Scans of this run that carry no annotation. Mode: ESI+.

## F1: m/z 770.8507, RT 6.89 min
strong (>30%): 226.952 90.977 158.964
medium (5-30%): 362.927
weak (<5%): 59.050 129.987 303.318 770.843 294.938

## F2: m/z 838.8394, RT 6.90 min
strong (>30%): 226.952 158.964 90.977
medium (5-30%): 362.927 430.915 294.939
weak (<5%): 129.988

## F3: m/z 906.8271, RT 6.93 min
strong (>30%): 226.952 158.964 90.977
medium (5-30%): 362.927 430.913 294.938
weak (<5%): 303.320 129.988 468.132 140.957 689.863 226.974 365.687 787.317

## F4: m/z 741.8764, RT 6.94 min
strong (>30%): 129.988 265.963 226.952 90.977 158.964
medium (5-30%): 197.975 303.315 62.982 335.132 66.893

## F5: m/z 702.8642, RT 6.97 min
strong (>30%): 226.952 90.977 158.964
medium (5-30%): 362.924
weak (<5%): 220.141 294.940 129.988 220.117 89.060

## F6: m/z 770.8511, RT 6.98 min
strong (>30%): 226.952 158.964 90.977
medium (5-30%): 362.926
weak (<5%): 59.050 294.938 129.988 303.337

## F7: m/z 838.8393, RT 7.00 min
strong (>30%): 226.951 158.964 90.977
medium (5-30%): 362.927 294.939
weak (<5%): 430.914 129.988

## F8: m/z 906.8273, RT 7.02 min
strong (>30%): 226.952 158.964 90.977
medium (5-30%): 362.926 430.912 303.338
weak (<5%): 294.938 129.988 265.961

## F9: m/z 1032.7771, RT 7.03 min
strong (>30%): 226.952 216.923 158.964 90.977
medium (5-30%): 352.897 420.884 80.949 430.916 362.928 885.556 307.151 294.936 119.847 199.889

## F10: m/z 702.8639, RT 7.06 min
strong (>30%): 226.952 90.977 158.964
weak (<5%): 362.927 220.128

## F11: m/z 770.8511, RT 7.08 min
strong (>30%): 226.951 90.977 158.964
medium (5-30%): 362.927
weak (<5%): 294.939 59.050 303.341

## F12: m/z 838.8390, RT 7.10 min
strong (>30%): 226.951 158.964 90.977
medium (5-30%): 362.927 294.940 430.917
weak (<5%): 303.319

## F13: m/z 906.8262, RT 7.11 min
strong (>30%): 226.951 90.977 158.964
medium (5-30%): 362.926 430.915
weak (<5%): 294.938 303.325 129.987

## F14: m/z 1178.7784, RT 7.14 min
strong (>30%): 226.952 158.964
medium (5-30%): 430.914 362.926 90.977 219.825 498.899
weak (<5%): 226.977 294.938 1033.605 566.886 265.963 292.866 216.925

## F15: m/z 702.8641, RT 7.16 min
strong (>30%): 226.952 90.977 158.964
medium (5-30%): 362.925
weak (<5%): 218.072 218.045 294.939 129.988

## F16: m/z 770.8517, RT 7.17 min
strong (>30%): 226.952 90.977 158.964
medium (5-30%): 362.927
weak (<5%): 294.939 129.988 59.050

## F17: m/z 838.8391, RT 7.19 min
strong (>30%): 226.952 158.964 90.977
medium (5-30%): 362.926
weak (<5%): 430.913 294.939 222.177 129.988

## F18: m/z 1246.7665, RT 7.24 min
strong (>30%): 226.951 158.964 430.913
medium (5-30%): 362.926 90.977 303.324 498.900 294.939 566.886
weak (<5%): 129.988 741.443 759.056 124.965 504.248

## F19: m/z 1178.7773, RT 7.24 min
strong (>30%): 226.952 158.964
medium (5-30%): 362.927 90.977 430.914 498.900
weak (<5%): 294.938 265.963 303.342 566.880 450.753 116.843 508.525

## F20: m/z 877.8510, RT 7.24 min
strong (>30%): 226.951 265.963 129.988 90.977 158.964
medium (5-30%): 197.975 362.926 401.937 62.982 196.999 552.560 774.260 469.926

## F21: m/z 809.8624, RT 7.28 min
strong (>30%): 265.962 226.952 129.988 90.977 158.964
medium (5-30%): 197.975 62.982 809.872 303.346 401.937 362.926 606.053 330.377 349.299

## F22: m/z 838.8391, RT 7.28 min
strong (>30%): 226.952 158.964 90.977
medium (5-30%): 362.926 294.939 430.914
weak (<5%): 222.169

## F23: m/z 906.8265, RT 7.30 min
strong (>30%): 226.952 158.964 90.977
medium (5-30%): 362.927 430.915 294.939
weak (<5%): 303.345 129.988 303.305

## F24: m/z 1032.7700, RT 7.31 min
strong (>30%): 226.952 216.923 90.977 158.964
medium (5-30%): 420.885 352.896 80.948 362.928 430.916 602.236 555.136 129.103 129.987 262.101

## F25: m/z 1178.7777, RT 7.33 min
strong (>30%): 226.951 158.964 430.914 362.927
medium (5-30%): 90.977 498.901 294.939
weak (<5%): 303.331 265.962 90.983 129.988 566.888 237.977 314.718

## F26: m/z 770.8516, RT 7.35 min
strong (>30%): 226.951 90.977 158.964
medium (5-30%): 362.926
weak (<5%): 294.938

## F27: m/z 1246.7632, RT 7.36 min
strong (>30%): 226.952 158.964 430.913 362.926
medium (5-30%): 90.977 498.900 566.887
weak (<5%): 226.977 294.940 129.988 833.332 246.015 87.042 634.868

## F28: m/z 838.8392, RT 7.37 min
strong (>30%): 226.952 158.964 90.977
medium (5-30%): 362.926 294.939
weak (<5%): 430.911

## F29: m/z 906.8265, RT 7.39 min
strong (>30%): 226.952 158.964 90.977
medium (5-30%): 362.927 430.913 294.939
weak (<5%): 303.341 265.961

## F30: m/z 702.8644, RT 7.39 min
strong (>30%): 226.952 90.977 158.964
medium (5-30%): 362.926
weak (<5%): 303.329 294.939

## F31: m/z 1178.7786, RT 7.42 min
strong (>30%): 226.952 158.964
medium (5-30%): 362.926 430.914 90.977 498.901 294.938
weak (<5%): 265.963 445.879 690.567

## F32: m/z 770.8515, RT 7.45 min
strong (>30%): 226.952 90.977 158.964
medium (5-30%): 362.926
weak (<5%): 303.326 294.938

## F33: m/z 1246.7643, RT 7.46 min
strong (>30%): 226.952 158.964 430.913
medium (5-30%): 362.927 90.977 498.902 226.977 294.939
weak (<5%): 129.987 566.891 161.207 1072.644

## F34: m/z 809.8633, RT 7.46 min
strong (>30%): 265.963 129.988 226.952 90.977 158.964
medium (5-30%): 197.975 809.871 224.172 59.050 362.926 62.982 266.014 566.540 544.600

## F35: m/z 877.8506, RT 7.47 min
strong (>30%): 265.963 226.952 129.988 90.977 158.964
medium (5-30%): 197.975 362.926 401.940 294.941 221.031 62.982 570.468 778.590 689.557

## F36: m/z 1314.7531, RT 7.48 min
strong (>30%): 226.951 430.913
medium (5-30%): 158.964 362.926 90.977 498.901 566.887
weak (<5%): 634.870 294.939 436.445 265.962 1021.289 573.722 235.970

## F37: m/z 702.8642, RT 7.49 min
strong (>30%): 226.952 90.977 158.964
medium (5-30%): 362.926
weak (<5%): 294.939 59.050

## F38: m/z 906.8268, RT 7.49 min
strong (>30%): 226.952 158.964 90.977
medium (5-30%): 362.926 430.915 294.938
weak (<5%): 303.345

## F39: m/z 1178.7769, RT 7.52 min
strong (>30%): 226.951 158.964
medium (5-30%): 362.926 430.914 90.977 498.902 303.331
weak (<5%): 294.937 566.891 129.988 1150.267

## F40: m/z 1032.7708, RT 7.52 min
strong (>30%): 226.952 216.923 158.964 90.977 352.898
medium (5-30%): 420.886 80.948 362.925 430.915 294.937 88.938 208.206 132.075 264.817

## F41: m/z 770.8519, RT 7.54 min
strong (>30%): 226.951 90.977 158.964
medium (5-30%): 362.927
weak (<5%): 294.939

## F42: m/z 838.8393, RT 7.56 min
strong (>30%): 226.951 158.964 90.977
medium (5-30%): 362.926 430.914 294.939

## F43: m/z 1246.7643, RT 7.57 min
strong (>30%): 226.951 158.964 430.914
medium (5-30%): 362.926 90.977 498.901 566.889 294.939
weak (<5%): 634.877

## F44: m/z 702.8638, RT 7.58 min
strong (>30%): 226.951 90.977 158.964
medium (5-30%): 362.926
weak (<5%): 294.939

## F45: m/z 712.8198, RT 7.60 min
strong (>30%): 90.977 226.952 158.964
weak (<5%): 304.896 236.906 80.948

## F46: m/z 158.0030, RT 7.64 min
strong (>30%): 125.003 97.008
medium (5-30%): 106.992 78.998 148.019
weak (<5%): 113.060 134.972 75.936 120.024 130.008 72.081 116.961

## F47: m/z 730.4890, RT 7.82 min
strong (>30%): 74.097 183.162
medium (5-30%): 185.159 147.186
weak (<5%): 292.226 57.071 401.296 283.299

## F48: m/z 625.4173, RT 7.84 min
strong (>30%): 74.097 185.160
medium (5-30%): 183.163 147.185
weak (<5%): 303.337 157.911

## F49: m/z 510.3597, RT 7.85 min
strong (>30%): 74.097 183.162
medium (5-30%): 218.995
weak (<5%): 84.029 77.966 238.070

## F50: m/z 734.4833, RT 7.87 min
strong (>30%): 74.097 183.162 185.159
medium (5-30%): 147.185 303.335 403.288
weak (<5%): 294.224 75.100 412.115 348.349 641.330 184.165

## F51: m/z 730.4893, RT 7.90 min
strong (>30%): 74.097 183.162
medium (5-30%): 185.159 147.185
weak (<5%): 292.226 294.224

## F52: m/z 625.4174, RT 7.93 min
strong (>30%): 74.097 185.159
medium (5-30%): 183.163 147.186
weak (<5%): 337.817 322.343 110.963

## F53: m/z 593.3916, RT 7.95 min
strong (>30%): 74.097 183.162
medium (5-30%): 219.011 185.159 147.185 218.984
weak (<5%): 303.347 105.000 288.349 172.069

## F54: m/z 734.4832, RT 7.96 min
strong (>30%): 74.097 185.159 183.162
medium (5-30%): 147.186 303.334 184.165 75.100
weak (<5%): 294.225 223.241 357.944 66.011 669.716

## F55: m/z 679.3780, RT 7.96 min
strong (>30%): 132.055 74.097
medium (5-30%): 183.162 303.333 134.052 205.143 352.182 241.121 185.158 350.180 96.079 146.003 147.186 209.264

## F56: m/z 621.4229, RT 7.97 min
strong (>30%): 74.097 183.162
medium (5-30%): 185.159 147.186

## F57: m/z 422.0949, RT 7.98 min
strong (>30%): 74.097
medium (5-30%): 218.474 303.325 184.270 224.517 112.979 149.463
weak (<5%): 79.701

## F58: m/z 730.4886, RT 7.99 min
strong (>30%): 74.097 183.162
medium (5-30%): 185.159 147.186
weak (<5%): 292.227 403.290 220.224

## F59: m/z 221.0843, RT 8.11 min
strong (>30%): 91.058 73.047
medium (5-30%): 221.087
weak (<5%): 121.065 111.080 153.091 109.102 57.071 175.147 137.096 193.157 179.080 75.027

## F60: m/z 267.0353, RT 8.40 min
strong (>30%): 91.058 73.047
medium (5-30%): 229.002 252.983 87.992 142.137 88.866

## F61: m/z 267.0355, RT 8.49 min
strong (>30%): 91.058 73.048 229.002
medium (5-30%): 267.034 142.970 141.081

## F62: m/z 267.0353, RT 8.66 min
strong (>30%): 91.058 73.047 229.002 221.781
medium (5-30%): 267.034 265.022 166.063 227.019 116.083 145.005 182.793 148.908 202.870

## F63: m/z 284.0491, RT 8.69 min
strong (>30%): 269.973 284.049
medium (5-30%): 91.058 270.003 89.914 267.997 57.895

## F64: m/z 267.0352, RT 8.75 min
strong (>30%): 91.058 73.047
medium (5-30%): 229.002 198.859 151.100 178.817

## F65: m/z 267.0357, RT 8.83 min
strong (>30%): 91.058 73.047
medium (5-30%): 252.982 229.000

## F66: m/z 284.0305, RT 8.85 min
strong (>30%): 269.978 270.002
medium (5-30%): 91.058 73.047 130.065 268.976 266.046 153.811 66.959

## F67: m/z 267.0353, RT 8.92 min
strong (>30%): 91.058 73.047 229.001 221.883 252.984
medium (5-30%): 267.032 118.926 227.022 147.961 115.053 72.981

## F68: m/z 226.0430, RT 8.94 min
strong (>30%): 226.043
medium (5-30%): 86.060 198.131 182.137 170.137 98.068 120.056 87.064 97.084
weak (<5%): 96.912 142.105 69.070 107.049

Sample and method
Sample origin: Bacillus subtilis
This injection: treatment: sulfamethoxazole
Data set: ChemProp2-Xenobiotic Metabolism
Repository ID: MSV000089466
